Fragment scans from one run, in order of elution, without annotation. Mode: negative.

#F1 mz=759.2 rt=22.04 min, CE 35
strong (>30%): 519.0 549.1 579.1 639.0
medium (5-30%): 520.1 550.1 580.2 621.0 622.0 640.1 651.1 652.1 669.1 741.1

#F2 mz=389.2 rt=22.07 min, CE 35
strong (>30%): 371.1
medium (5-30%): 227.0 320.8 329.1 331.0 343.1 344.2 372.2
weak (<5%): 158.8 160.9 209.1 228.1 281.1 332.9

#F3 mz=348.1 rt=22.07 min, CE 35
strong (>30%): 207.0 290.9 304.0
medium (5-30%): 208.0 278.8 305.0
weak (<5%): 280.9 320.8

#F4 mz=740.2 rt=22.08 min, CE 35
strong (>30%): 306.0
medium (5-30%): 307.0 389.2
weak (<5%): 254.0 288.0 390.2 692.8 693.8 694.7 697.0

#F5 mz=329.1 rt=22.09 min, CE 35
strong (>30%): 282.8 310.0
medium (5-30%): 121.0 207.0 270.9 283.8 284.9 311.1
weak (<5%): 218.9 240.9 260.1 261.0 294.0 312.2

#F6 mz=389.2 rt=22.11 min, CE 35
strong (>30%): 371.1
medium (5-30%): 227.1 281.1 320.9 329.2 342.9 344.0 372.1
weak (<5%): 142.9 228.0 251.1 276.8 341.9 373.1

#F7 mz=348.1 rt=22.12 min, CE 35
strong (>30%): 207.0 290.8 304.0
medium (5-30%): 208.1 278.8 305.0

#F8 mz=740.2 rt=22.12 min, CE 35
strong (>30%): 306.0
medium (5-30%): 307.0 389.1 693.9
weak (<5%): 254.0 272.0 288.0 390.3 519.1 692.2 693.2 694.7

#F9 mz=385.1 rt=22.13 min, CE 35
strong (>30%): 177.0 223.0
medium (5-30%): 161.9 178.0 204.9 224.0 247.1 249.0 265.1 295.1 325.0 326.8 338.3 347.9

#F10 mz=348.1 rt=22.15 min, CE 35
strong (>30%): 207.0 290.9 304.0
medium (5-30%): 208.1 278.8 305.0
weak (<5%): 280.9 303.0

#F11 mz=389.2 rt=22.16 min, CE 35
strong (>30%): 371.1
medium (5-30%): 209.1 227.0 320.8 329.0 342.0 343.0 344.1 372.2
weak (<5%): 113.1 161.1 179.1 228.0 351.1

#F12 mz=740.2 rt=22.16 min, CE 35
strong (>30%): 306.0
medium (5-30%): 272.2 307.0 389.3 692.8 693.7
weak (<5%): 254.1 288.1 391.2 603.4 670.8 696.6 716.4 722.3

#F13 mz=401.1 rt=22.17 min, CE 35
strong (>30%): 220.9 332.1 332.9 355.0
medium (5-30%): 191.8 223.1 239.2 334.0 343.8 355.9 356.9 357.8 370.2 383.0

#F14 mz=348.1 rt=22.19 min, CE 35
strong (>30%): 206.9 290.8 304.0
medium (5-30%): 279.0 305.0
weak (<5%): 208.1 280.8

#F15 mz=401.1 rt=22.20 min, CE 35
strong (>30%): 332.9 354.9
medium (5-30%): 192.0 220.8 239.2 331.8 333.8 342.9 353.5 355.6 356.8 357.8 370.0 383.0

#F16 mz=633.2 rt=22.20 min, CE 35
strong (>30%): 588.9
medium (5-30%): 276.8 389.2 411.0 412.0 413.0 452.2 470.2 471.3 529.1 585.8 586.9 588.2 590.0

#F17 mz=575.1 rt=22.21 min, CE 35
strong (>30%): 355.1
medium (5-30%): 219.0 356.1
weak (<5%): 348.0 506.8 507.9 527.7 528.8 529.7 530.6

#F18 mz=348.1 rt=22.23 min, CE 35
strong (>30%): 207.0 290.9 304.0
medium (5-30%): 278.8 305.0
weak (<5%): 208.1 281.0 303.0

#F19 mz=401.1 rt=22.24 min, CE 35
strong (>30%): 332.9 355.0
medium (5-30%): 220.9 316.8 331.7 333.9 343.1 355.9 356.8 370.0 382.9
weak (<5%): 239.1 248.9 353.6

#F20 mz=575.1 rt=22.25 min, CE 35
strong (>30%): 355.1
medium (5-30%): 218.9 347.8 356.1
weak (<5%): 193.0 505.9 506.9 527.8 528.9

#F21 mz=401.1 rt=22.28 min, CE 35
strong (>30%): 355.0
medium (5-30%): 220.9 331.9 332.9 355.9 356.9 382.9
weak (<5%): 219.3 239.0 248.9 316.9 334.0 340.4 381.2

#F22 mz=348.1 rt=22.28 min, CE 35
strong (>30%): 207.0 290.9 304.0
medium (5-30%): 278.9 305.0
weak (<5%): 208.0 281.0

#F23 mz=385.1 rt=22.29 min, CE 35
strong (>30%): 205.0 223.0 247.0
medium (5-30%): 206.1 224.1 248.0 248.9 265.0 295.0 325.1 347.9
weak (<5%): 177.0 190.0 367.0

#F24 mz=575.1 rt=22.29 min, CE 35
strong (>30%): 355.0
medium (5-30%): 218.9 347.9 356.1
weak (<5%): 193.1 207.0 527.8 528.9

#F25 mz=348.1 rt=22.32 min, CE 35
strong (>30%): 206.9 290.8 304.0
medium (5-30%): 278.8 305.0
weak (<5%): 208.1 281.0

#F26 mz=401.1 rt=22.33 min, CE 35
strong (>30%): 333.0 355.0
medium (5-30%): 218.7 219.9 221.0 288.9 331.8 334.0 342.8 345.0 354.0 356.1 370.1 382.8

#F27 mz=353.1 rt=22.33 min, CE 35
strong (>30%): 191.0
medium (5-30%): 192.0 249.0
weak (<5%): 179.1 294.9 296.9

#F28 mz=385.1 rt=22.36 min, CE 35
strong (>30%): 205.0 223.0 247.0
medium (5-30%): 224.0 265.1 295.1 325.0 347.9
weak (<5%): 190.0 206.1 248.1 248.9 316.8 367.0

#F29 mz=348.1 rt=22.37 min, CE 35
strong (>30%): 207.0 291.0 304.0
medium (5-30%): 208.1 278.8 305.0
weak (<5%): 280.9

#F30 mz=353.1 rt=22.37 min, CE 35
strong (>30%): 191.0
medium (5-30%): 192.0 294.9
weak (<5%): 179.0 249.0

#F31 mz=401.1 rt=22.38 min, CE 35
strong (>30%): 354.9
medium (5-30%): 221.0 316.7 332.8 334.1 357.9 369.9 383.0
weak (<5%): 221.7 248.9 331.8 353.8 356.1 357.0

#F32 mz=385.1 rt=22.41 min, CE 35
strong (>30%): 205.0 222.9 247.0
medium (5-30%): 206.0 224.0 248.0 265.0
weak (<5%): 164.0 190.0 249.0 277.0 294.9 325.0 347.8

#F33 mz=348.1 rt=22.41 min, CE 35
strong (>30%): 206.9 290.9 304.0
medium (5-30%): 278.9 305.1
weak (<5%): 208.1 280.8

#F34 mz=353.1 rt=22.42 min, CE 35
strong (>30%): 191.0
medium (5-30%): 192.1 295.0
weak (<5%): 179.1 249.0 296.9 334.0

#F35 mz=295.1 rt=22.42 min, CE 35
strong (>30%): 219.0 221.2 226.8 228.0 249.0 250.4 253.0
medium (5-30%): 165.0 230.9 247.0 251.3 252.0 278.3 295.0

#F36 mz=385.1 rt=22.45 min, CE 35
strong (>30%): 205.0 223.0 247.0
medium (5-30%): 224.0 248.0 265.1 295.0 325.0 347.8
weak (<5%): 190.0 206.0 249.0 366.9

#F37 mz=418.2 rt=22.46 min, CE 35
strong (>30%): 348.8 350.9
medium (5-30%): 207.1 208.0 256.2 305.0 338.1 349.9 370.8 373.0 380.0 400.2 401.2
weak (<5%): 337.0

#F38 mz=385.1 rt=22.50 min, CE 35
strong (>30%): 205.0 223.0 247.0
medium (5-30%): 206.1 224.1 248.0 249.0 265.1 295.1 325.0 347.9
weak (<5%): 163.9 316.7 326.7

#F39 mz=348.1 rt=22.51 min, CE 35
strong (>30%): 207.0 290.8 304.0
medium (5-30%): 278.9 305.1
weak (<5%): 208.1 281.0

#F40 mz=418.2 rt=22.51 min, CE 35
strong (>30%): 348.8 351.0
medium (5-30%): 207.2 208.1 209.2 256.1 304.9 349.9 373.0 400.2
weak (<5%): 338.3 370.4 371.1 379.9

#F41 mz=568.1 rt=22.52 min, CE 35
strong (>30%): 347.9
medium (5-30%): 207.0 304.1 510.7 520.8 521.8 523.0
weak (<5%): 218.9 390.4 406.3 484.2 500.9 508.9 549.9

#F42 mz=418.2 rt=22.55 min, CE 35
strong (>30%): 348.9 351.0
medium (5-30%): 207.0 207.9 208.9 256.2 305.0 306.2 349.9 372.9 400.1
weak (<5%): 338.1 370.8 380.0

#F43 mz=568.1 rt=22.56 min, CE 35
strong (>30%): 347.9
medium (5-30%): 207.0 243.1 304.1 322.8 416.0 484.7 499.1 500.7 510.8 519.9 521.0 521.9 522.9

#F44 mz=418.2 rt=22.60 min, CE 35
strong (>30%): 348.9 351.0
medium (5-30%): 207.0 208.1 209.0 256.2 304.4 305.0 338.1 349.9 371.0 373.0 380.0 400.2

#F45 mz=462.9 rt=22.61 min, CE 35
strong (>30%): 404.8
medium (5-30%): 218.9 394.8 404.0 405.8 415.1 416.0 417.9
weak (<5%): 162.8 220.9 378.7 402.9 417.0 418.9

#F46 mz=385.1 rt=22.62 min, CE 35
strong (>30%): 205.1 223.1 247.2 248.9 265.0 347.8
medium (5-30%): 219.0 224.0 295.0 296.0 316.9 325.2 326.9 348.9

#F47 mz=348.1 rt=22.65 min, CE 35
strong (>30%): 207.1 290.8 304.0
medium (5-30%): 278.8 305.0
weak (<5%): 208.1 280.9

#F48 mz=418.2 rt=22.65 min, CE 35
strong (>30%): 348.8 350.8
medium (5-30%): 207.0 208.0 209.0 256.2 305.0 306.0 338.0 350.0 373.0 379.9 400.1
weak (<5%): 238.1

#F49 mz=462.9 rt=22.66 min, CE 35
strong (>30%): 404.8
medium (5-30%): 218.9 394.9 403.8 405.8 416.1
weak (<5%): 161.0 163.0 220.9 394.0 402.9 415.0 416.9 418.6

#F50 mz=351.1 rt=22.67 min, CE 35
strong (>30%): 292.9 297.0 333.0
medium (5-30%): 209.1 249.1 271.0 291.9 293.9 294.9 298.0 306.1 334.1
weak (<5%): 307.1 314.8

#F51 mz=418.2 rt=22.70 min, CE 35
strong (>30%): 348.8 350.9
medium (5-30%): 208.1 209.0 256.2 257.1 305.0 306.0 338.1 349.9 373.1 380.9 400.1
weak (<5%): 371.1

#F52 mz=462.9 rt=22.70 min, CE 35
strong (>30%): 404.9
medium (5-30%): 218.9 394.8 403.9 405.9 415.0
weak (<5%): 220.9 378.8 393.9 416.1 417.0 418.9

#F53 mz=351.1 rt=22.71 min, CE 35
strong (>30%): 292.9 296.9 333.0
medium (5-30%): 209.1 249.0 271.0 291.9 293.9 294.9 298.0 306.1 307.0 334.0
weak (<5%): 315.0

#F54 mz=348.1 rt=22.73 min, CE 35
strong (>30%): 207.0 290.9 304.0
medium (5-30%): 278.9 305.2
weak (<5%): 208.1 280.9

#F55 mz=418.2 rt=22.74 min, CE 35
strong (>30%): 348.9 350.9
medium (5-30%): 207.1 208.0 209.1 256.1 305.1 306.1 338.0 349.8 370.7 373.0 400.2 401.3

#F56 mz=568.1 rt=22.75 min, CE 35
strong (>30%): 347.9
medium (5-30%): 207.1 243.0 304.1 348.9 500.8 520.1 521.0 521.9 549.5
weak (<5%): 405.0 416.6 508.2 522.7

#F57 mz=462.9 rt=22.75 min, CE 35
strong (>30%): 404.8
medium (5-30%): 219.0 395.0 402.9 404.0 405.9
weak (<5%): 221.0 299.1 415.3 416.1 416.8 442.1

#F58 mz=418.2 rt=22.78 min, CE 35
strong (>30%): 348.9 351.0
medium (5-30%): 207.0 208.1 209.2 238.2 256.1 280.9 305.1 338.0 349.8 373.0 381.0 400.1

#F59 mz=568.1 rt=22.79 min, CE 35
strong (>30%): 347.8
medium (5-30%): 207.0 243.3 304.0 347.2 498.8 500.1 501.0 520.0 521.1 522.0
weak (<5%): 322.9 324.9 549.1

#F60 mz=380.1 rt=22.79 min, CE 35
strong (>30%): 265.0 302.1
medium (5-30%): 217.1 242.7 303.1
weak (<5%): 218.1 266.1 306.1 310.8 320.8 345.9

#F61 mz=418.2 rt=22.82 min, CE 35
strong (>30%): 348.9 350.9
medium (5-30%): 206.9 208.1 209.1 256.0 304.1 305.2 338.1 349.9 370.9 373.0 400.1 401.2

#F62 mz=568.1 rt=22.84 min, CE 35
strong (>30%): 347.8
medium (5-30%): 207.0 304.0 484.3 499.0 508.5 510.9 520.0 520.8 521.8 522.8
weak (<5%): 243.1 348.9 500.8

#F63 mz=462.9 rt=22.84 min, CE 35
strong (>30%): 404.8
medium (5-30%): 218.9 220.9 299.1 394.8 404.0 405.8 415.1
weak (<5%): 162.9 298.1 402.6 416.0 417.0 418.1

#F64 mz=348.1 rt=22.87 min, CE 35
strong (>30%): 207.0 291.0 304.0
medium (5-30%): 278.8 305.0
weak (<5%): 208.1 280.9

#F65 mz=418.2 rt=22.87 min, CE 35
strong (>30%): 348.8 350.8
medium (5-30%): 207.0 208.1 256.2 305.1 338.1 350.0 370.9 373.0 400.1
weak (<5%): 209.0 304.3 306.0

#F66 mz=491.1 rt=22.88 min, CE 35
strong (>30%): 292.9 444.8
medium (5-30%): 294.0 328.1 354.8 422.7 444.1 445.7
weak (<5%): 310.1 329.2

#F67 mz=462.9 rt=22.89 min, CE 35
strong (>30%): 404.8
medium (5-30%): 219.0 299.0 403.1 404.1 405.9
weak (<5%): 161.0 162.9 221.0 298.1 415.0 416.0 417.0 418.0

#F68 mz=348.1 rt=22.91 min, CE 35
strong (>30%): 207.0 290.9 304.0
medium (5-30%): 278.9 305.1
weak (<5%): 208.0 281.0

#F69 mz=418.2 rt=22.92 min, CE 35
strong (>30%): 348.8 350.8
medium (5-30%): 207.1 207.9 256.1 304.4 305.0 306.1 338.0 349.8 370.8 400.1 401.1
weak (<5%): 209.0

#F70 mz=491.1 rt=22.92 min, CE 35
strong (>30%): 292.9 444.7
medium (5-30%): 294.0 328.0 354.8 422.8 444.1 445.6
weak (<5%): 413.0 422.0

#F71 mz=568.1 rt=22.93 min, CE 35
strong (>30%): 347.8
medium (5-30%): 207.0 243.1 304.1 498.7 500.6 509.0 521.4 522.1 522.9
weak (<5%): 219.0 322.9 348.8 482.9

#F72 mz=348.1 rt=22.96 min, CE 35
strong (>30%): 207.0 290.9 304.0
medium (5-30%): 278.9 280.8 305.1
weak (<5%): 208.1

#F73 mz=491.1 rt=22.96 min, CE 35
strong (>30%): 293.0 444.8
medium (5-30%): 294.0 328.2 413.0 422.7 444.1 445.8
weak (<5%): 354.9

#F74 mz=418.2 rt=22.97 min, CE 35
strong (>30%): 348.9 350.9
medium (5-30%): 206.9 208.0 209.1 305.1 338.1 350.1 380.0 400.3
weak (<5%): 256.1 370.8 373.1 399.6

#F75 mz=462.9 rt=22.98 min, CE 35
strong (>30%): 404.9
medium (5-30%): 299.0 394.9 404.0 405.9 415.9
weak (<5%): 218.9 220.9 286.9 298.0 402.9 415.0 417.1 418.3

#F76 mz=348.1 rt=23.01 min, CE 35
strong (>30%): 207.0 290.9 304.0
medium (5-30%): 278.9 305.1
weak (<5%): 208.1 280.9

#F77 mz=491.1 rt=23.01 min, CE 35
strong (>30%): 292.9 444.7
medium (5-30%): 294.0 328.0 422.8 444.0 445.7
weak (<5%): 149.0 354.9 413.2

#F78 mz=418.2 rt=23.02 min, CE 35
strong (>30%): 348.8 350.9
medium (5-30%): 207.0 208.1 305.0 338.0 349.8 400.1
weak (<5%): 209.2 306.2 371.8 379.9 381.1 401.1

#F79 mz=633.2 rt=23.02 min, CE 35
strong (>30%): 588.9
medium (5-30%): 496.8 586.0 586.8 587.9 589.9
weak (<5%): 471.1 472.2 490.9 564.7 565.8 575.1 613.9 616.2

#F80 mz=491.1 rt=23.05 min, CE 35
strong (>30%): 292.9 444.7
medium (5-30%): 294.0 444.0 445.7
weak (<5%): 149.0 328.1 354.9 413.1 423.0

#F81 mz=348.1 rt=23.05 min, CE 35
strong (>30%): 207.0 290.9 304.0
medium (5-30%): 208.0 278.9 305.2
weak (<5%): 280.9

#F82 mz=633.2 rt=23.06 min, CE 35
strong (>30%): 588.9
medium (5-30%): 586.2 587.0 587.7
weak (<5%): 412.2 472.0 490.7 495.5 516.7 563.2 565.1 589.9 610.1 615.1

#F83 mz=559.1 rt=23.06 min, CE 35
strong (>30%): 422.7 490.0 490.9 500.8 502.0 502.9 511.9 512.9 514.1 515.0
medium (5-30%): 339.0 379.0 423.9 511.0

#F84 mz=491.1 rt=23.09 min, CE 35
strong (>30%): 292.9 444.7
medium (5-30%): 294.1 444.1 445.7
weak (<5%): 328.1 354.9 413.1 422.6

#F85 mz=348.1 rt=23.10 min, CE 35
strong (>30%): 207.0 290.9 304.0
medium (5-30%): 278.9 305.1
weak (<5%): 208.0 280.8 303.0

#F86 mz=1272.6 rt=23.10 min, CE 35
strong (>30%): 1226.3
weak (<5%): 1224.4

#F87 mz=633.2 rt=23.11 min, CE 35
strong (>30%): 586.8 587.8 588.9
medium (5-30%): 362.7 439.0 478.8 490.8 550.8 563.8 566.3 585.8 589.7 596.0 614.2

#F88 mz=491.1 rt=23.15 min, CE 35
strong (>30%): 292.9 444.7
medium (5-30%): 294.0 328.1 354.8 422.6
weak (<5%): 310.1 402.0 413.1 443.6 445.8 446.9

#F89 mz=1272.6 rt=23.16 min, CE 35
strong (>30%): 1226.3
medium (5-30%): 1224.4

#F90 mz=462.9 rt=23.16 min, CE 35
strong (>30%): 404.8
medium (5-30%): 219.0 395.0 404.0 405.9
weak (<5%): 163.0 220.9 402.9 415.1 416.7 418.7

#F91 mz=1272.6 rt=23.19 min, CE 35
strong (>30%): 1226.3
medium (5-30%): 1224.4
